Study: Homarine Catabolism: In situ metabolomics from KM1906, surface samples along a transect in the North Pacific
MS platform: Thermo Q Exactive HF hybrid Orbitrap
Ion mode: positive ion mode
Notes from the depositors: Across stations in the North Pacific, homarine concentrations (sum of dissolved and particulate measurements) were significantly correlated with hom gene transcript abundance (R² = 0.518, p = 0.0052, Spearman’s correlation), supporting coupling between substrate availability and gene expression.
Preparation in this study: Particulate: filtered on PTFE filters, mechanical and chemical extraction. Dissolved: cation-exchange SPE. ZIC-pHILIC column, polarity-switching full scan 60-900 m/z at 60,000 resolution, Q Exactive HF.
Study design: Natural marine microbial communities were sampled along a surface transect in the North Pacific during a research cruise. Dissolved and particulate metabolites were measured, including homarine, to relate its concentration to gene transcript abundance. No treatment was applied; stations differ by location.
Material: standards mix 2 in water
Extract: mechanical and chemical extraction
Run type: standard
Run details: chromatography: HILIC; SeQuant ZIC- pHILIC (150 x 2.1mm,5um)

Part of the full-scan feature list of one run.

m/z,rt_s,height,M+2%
313.095,110,1.2e5,-
285.102,110,5.9e4,-
170.060,110,4.8e4,-
266.160,110,4.4e4,-
349.166,110,3.7e4,-
237.104,110,3.6e4,-
172.133,110,3.1e4,-
302.196,111,1.2e5,-
205.107,111,9.5e4,-
250.165,111,8.4e4,-
135.102,111,7.7e4,-
198.185,111,7.3e4,-
407.124,111,7.0e4,-
182.222,111,6.6e4,-
243.085,111,5.3e4,-
216.095,111,4.9e4,-
199.169,111,4.3e4,-
210.091,111,3.8e4,-
172.039,111,3.4e4,-
158.986,111,3.0e4,-
364.166,111,1.5e5,-
321.124,111,1.1e5,-
148.097,111,7.0e4,-
117.103,111,6.5e4,-
230.175,111,6.5e4,-
356.080,111,6.3e4,-
360.181,111,4.1e4,-
129.102,111,3.6e4,-
165.991,111,3.3e4,-
300.027,111,3.0e4,-
128.107,112,1.4e5,-
387.144,112,1.0e5,-
286.180,112,6.7e4,-
348.165,112,6.4e4,-
245.102,112,6.3e4,-
212.165,112,6.0e4,-
317.092,112,5.5e4,-
176.128,112,5.2e4,-
320.134,112,4.9e4,-
357.087,112,4.8e4,-
342.107,112,4.5e4,-
251.985,112,4.2e4,-
388.254,112,4.1e4,-
227.183,112,3.8e4,-
170.027,112,3.3e4,-
119.131,112,3.2e4,-
167.107,112,3.1e4,-
290.160,113,1.7e5,-
273.102,113,1.5e5,-
337.118,113,1.3e5,-
286.020,113,9.1e4,-
178.190,113,7.2e4,-
261.102,113,6.8e4,-
302.101,113,5.6e4,-
299.082,113,4.7e4,-
273.127,113,4.2e4,-
395.239,113,3.7e4,-
208.170,113,3.6e4,-
357.099,113,3.6e4,-
229.199,113,2.9e4,-
97.085,113,2.9e4,-
95.025,114,1.8e5,-
332.171,114,8.6e4,-
262.129,114,6.6e4,-
316.005,114,5.5e4,-
288.290,114,4.4e4,-
180.102,114,4.1e4,-
328.058,114,3.4e4,-
335.037,114,3.3e4,-
384.403,114,3.3e4,-
363.134,114,2.8e4,-
335.103,115,5.7e4,-
344.228,115,4.3e4,-
188.103,115,3.6e4,-
425.104,115,3.5e4,-
351.134,115,3.5e4,-
298.029,115,3.5e4,-
350.181,116,1.1e5,-
192.113,116,8.0e4,-
111.117,116,5.7e4,-
127.076,116,4.7e4,-
213.113,116,3.8e4,-
139.112,116,3.2e4,-
233.073,116,3.1e4,-
205.190,117,1.4e5,-
219.175,117,1.1e5,-
300.202,117,5.0e4,-
220.182,117,4.7e4,-
74.024,117,3.5e4,-
126.092,117,3.0e4,-
82.538,117,2.9e4,-
341.091,118,3.9e4,-
131.090,118,3.0e4,-
169.002,118,2.9e4,-
392.161,119,7.1e4,-
343.108,119,6.8e4,-
222.113,119,3.3e4,-
191.118,119,3.1e4,-
211.169,119,2.8e4,-
277.097,120,1.4e5,-
192.160,120,1.3e5,-
343.296,120,9.0e4,-
143.107,120,5.2e4,-
239.195,120,4.0e4,-
332.186,120,3.8e4,-
371.327,120,3.5e4,-
140.107,120,3.4e4,-
294.207,120,3.4e4,-
125.096,120,3.3e4,-
107.086,120,3.3e4,-
313.176,120,3.2e4,-
218.139,120,3.1e4,-
153.077,120,2.9e4,-
213.076,121,1.7e5,-
333.124,121,1.2e5,-
239.149,121,1.1e5,-
95.050,121,7.3e4,-
235.093,121,6.3e4,-
117.058,121,4.9e4,-
329.223,121,4.3e4,-
256.176,121,3.5e4,-
396.917,121,2.8e4,-
253.068,122,1.2e5,-
85.065,122,5.0e4,-
378.181,122,3.3e4,-
290.124,123,1.8e5,-
109.076,123,7.4e4,-
304.176,123,7.3e4,-
147.102,123,6.1e4,-
464.374,123,3.6e4,-
148.039,123,3.5e4,-
419.316,123,3.3e4,-
174.149,123,6.1e4,-
294.952,123,4.5e4,-
110.072,123,3.9e4,-
158.137,123,3.5e4,-
272.150,123,3.3e4,-
227.091,123,2.7e4,-
120.081,124,1.5e5,-
312.041,124,1.4e5,-
208.097,124,1.1e5,-
89.080,124,4.1e4,-
153.159,124,3.9e4,-
146.980,125,1.6e5,-
166.086,125,8.5e4,-
192.066,125,5.1e4,-
198.149,125,4.9e4,-
174.055,125,3.9e4,-
216.160,125,3.0e4,-
382.141,126,9.9e4,-
365.114,126,8.7e4,-
355.935,126,7.9e4,-
331.108,126,4.8e4,-
121.065,126,3.7e4,-
387.095,126,3.2e4,-
120.066,127,1.4e5,-
292.154,127,1.0e5,-
162.113,127,7.6e4,-
292.175,127,5.9e4,-
391.961,127,5.3e4,-
280.139,127,4.8e4,-
398.994,127,3.3e4,-
236.113,128,1.6e5,-
241.068,128,1.6e5,-
311.103,128,1.3e5,-
195.069,128,1.0e5,-
86.032,128,4.8e4,-
356.161,128,4.0e4,-
394.353,128,2.8e4,-
251.088,129,1.9e5,-
147.065,129,7.4e4,-
189.114,129,6.5e4,-
191.029,129,6.4e4,-
210.062,129,5.5e4,-
315.093,129,5.2e4,-
155.064,129,4.6e4,-
253.085,129,3.7e4,-
169.086,130,4.0e4,-
123.056,130,3.7e4,-
368.098,130,3.6e4,-
100.040,130,3.4e4,-
227.032,130,3.3e4,-
198.053,131,1.1e5,-
261.121,131,6.0e4,-
222.053,131,6.0e4,-
138.091,131,4.4e4,-
332.134,131,3.9e4,-
304.103,131,3.8e4,-
276.108,131,3.2e4,-
209.154,131,3.0e4,-
166.098,132,1.4e5,-
271.087,132,6.4e4,-
226.084,132,5.8e4,-
238.069,132,5.2e4,-
233.113,132,5.1e4,-
256.166,132,4.0e4,-
188.092,133,1.7e5,-
174.113,133,1.4e5,-
284.253,133,1.3e5,-
156.102,133,1.3e5,-
261.177,133,9.9e4,-
258.134,133,9.7e4,-
171.154,133,9.0e4,-
230.102,133,7.8e4,-
343.202,133,6.8e4,-
203.174,133,6.5e4,-
243.088,133,6.0e4,-
216.153,133,5.0e4,-
680.481,133,3.9e4,-
473.958,133,3.7e4,-
290.160,134,1.7e5,-
110.060,134,1.6e5,-
133.086,134,1.5e5,-
155.070,134,1.5e5,-
368.425,134,1.3e5,-
227.175,134,1.1e5,-
260.150,134,1.0e5,-
146.081,134,6.1e4,-
381.187,134,5.2e4,-
307.108,134,4.8e4,-
297.095,134,3.2e4,-
344.085,134,1.4e5,-
259.123,134,1.0e5,-
254.087,134,9.8e4,-
244.118,134,6.8e4,-
82.066,134,3.6e4,-
127.087,134,3.2e4,-
526.177,135,1.4e5,-
142.123,135,1.2e5,-
273.102,135,1.1e5,-
239.125,135,9.5e4,-
268.105,135,8.6e4,-
160.097,135,7.8e4,-
218.103,135,6.7e4,-
114.559,135,4.7e4,-
313.097,135,4.3e4,-
142.086,135,3.6e4,-
127.075,135,3.6e4,-
264.192,136,1.8e5,-
76.076,136,1.3e5,-
309.116,136,1.2e5,-
229.068,136,1.1e5,-
230.248,136,1.1e5,-
237.072,136,9.1e4,-
98.072,136,8.6e4,-
418.192,136,7.6e4,-
305.092,136,7.2e4,-
557.259,136,7.1e4,-
156.991,136,6.5e4,-
119.090,136,6.4e4,-
112.062,137,1.5e5,-
232.135,137,1.2e5,-
269.135,137,1.1e5,-
227.294,137,7.6e4,-
203.139,137,7.6e4,-
315.301,137,6.6e4,-
206.909,137,5.6e4,-
354.174,137,4.9e4,-
244.264,137,4.5e4,-
106.053,137,3.8e4,-
86.097,137,3.7e4,-
123.906,137,3.2e4,-
97.992,138,1.4e5,-
141.114,138,1.3e5,-
223.097,138,9.0e4,-
299.437,138,6.6e4,-
194.998,138,6.5e4,-
205.373,138,5.6e4,-
296.765,138,5.4e4,-
122.007,138,4.4e4,-
475.298,138,4.0e4,-
113.071,138,3.6e4,-
69.045,139,9.9e4,-
227.298,139,9.1e4,-
102.034,139,7.6e4,-
339.124,139,6.3e4,-
85.052,139,5.2e4,-
180.982,139,4.6e4,-
411.989,139,4.4e4,-
94.546,140,1.1e5,-
845.167,140,7.2e4,-
60.058,140,5.7e4,-
480.049,140,5.6e4,-
111.056,140,5.4e4,-
103.051,140,4.7e4,-
91.042,140,4.2e4,-
153.091,140,3.9e4,-
82.014,141,1.2e5,-
252.072,141,8.5e4,-
401.074,141,8.0e4,-
719.207,141,7.5e4,-
94.547,141,6.2e4,-
352.161,141,5.2e4,-
165.096,141,4.6e4,-
103.087,141,4.2e4,-
191.111,141,4.1e4,-
216.094,141,3.7e4,-
124.041,142,1.9e5,-
229.049,142,9.3e4,-
172.116,142,9.3e4,-
95.050,142,8.7e4,-
270.076,142,8.5e4,-
100.025,142,8.3e4,-
491.175,142,6.0e4,-
195.088,142,4.9e4,-
355.934,142,1.7e5,-
119.036,142,1.1e5,-
168.991,142,1.0e5,-
105.074,142,7.6e4,-
166.046,142,6.7e4,-
233.915,142,5.4e4,-
366.213,142,5.3e4,-
164.971,142,4.0e4,-
609.131,143,5.0e4,-
60.058,143,4.7e4,-
360.181,143,4.1e4,-
141.054,143,3.9e4,-
66.035,143,3.8e4,-
550.075,144,6.4e4,-
82.538,144,6.1e4,-
480.170,144,5.2e4,-
357.968,144,4.7e4,-
388.212,144,3.2e4,-
124.042,145,1.4e5,-
259.148,145,8.6e4,-
150.027,145,5.7e4,-
510.188,145,5.6e4,-
172.097,146,1.7e5,-
141.984,146,5.6e4,-
115.095,146,5.2e4,-
298.368,146,4.9e4,-
271.275,146,4.6e4,-
262.165,146,4.4e4,-
195.123,146,3.7e4,-
621.167,147,6.2e4,-
204.123,147,4.7e4,-
158.081,147,3.9e4,-
158.137,147,3.8e4,-
511.180,148,1.0e5,-
96.056,148,4.1e4,-
165.991,148,3.6e4,-
229.199,148,3.4e4,-
595.134,149,6.7e4,-
114.559,149,3.6e4,-
174.113,149,2.9e4,-
606.131,150,1.3e5,-
170.027,150,5.3e4,-
126.092,151,1.1e5,-
154.086,152,1.4e5,-
314.092,152,4.6e4,-
199.169,152,4.3e4,-
340.349,152,4.2e4,-
122.007,152,3.9e4,-
137.059,153,9.0e4,-
207.136,153,8.1e4,-
419.316,153,5.1e4,-
680.481,153,4.6e4,-
144.138,153,4.3e4,-
315.301,153,4.0e4,-
128.107,153,3.4e4,-
212.165,153,3.4e4,-
607.133,153,3.1e4,-
157.097,154,7.0e4,-
95.086,154,6.3e4,-
129.102,154,5.6e4,-
191.111,154,3.1e4,-
285.103,155,6.7e4,-
343.154,155,4.6e4,-
104.037,155,3.7e4,-
291.113,156,1.6e5,-
161.096,156,8.6e4,-
234.186,156,7.5e4,-
288.290,156,7.3e4,-
329.280,156,6.6e4,-
140.144,156,6.1e4,-
388.212,156,5.7e4,-
198.185,156,5.7e4,-
159.065,156,5.6e4,-
258.207,156,4.6e4,-
105.034,156,4.2e4,-
85.077,156,3.2e4,-
139.050,157,4.7e4,-
473.959,157,3.4e4,-
80.050,158,1.6e5,-
93.041,158,9.6e4,-
241.060,158,4.8e4,-
185.173,158,4.1e4,-
225.110,158,2.9e4,-
418.094,159,5.3e4,-
609.131,159,5.1e4,-
360.181,159,4.5e4,-
239.150,159,2.7e4,-
164.082,160,7.5e4,-
189.114,160,6.0e4,-
109.102,160,4.9e4,-
194.998,160,4.8e4,-
89.108,160,4.7e4,-
140.107,160,3.5e4,-
261.121,160,3.1e4,-
143.155,160,3.9e4,-
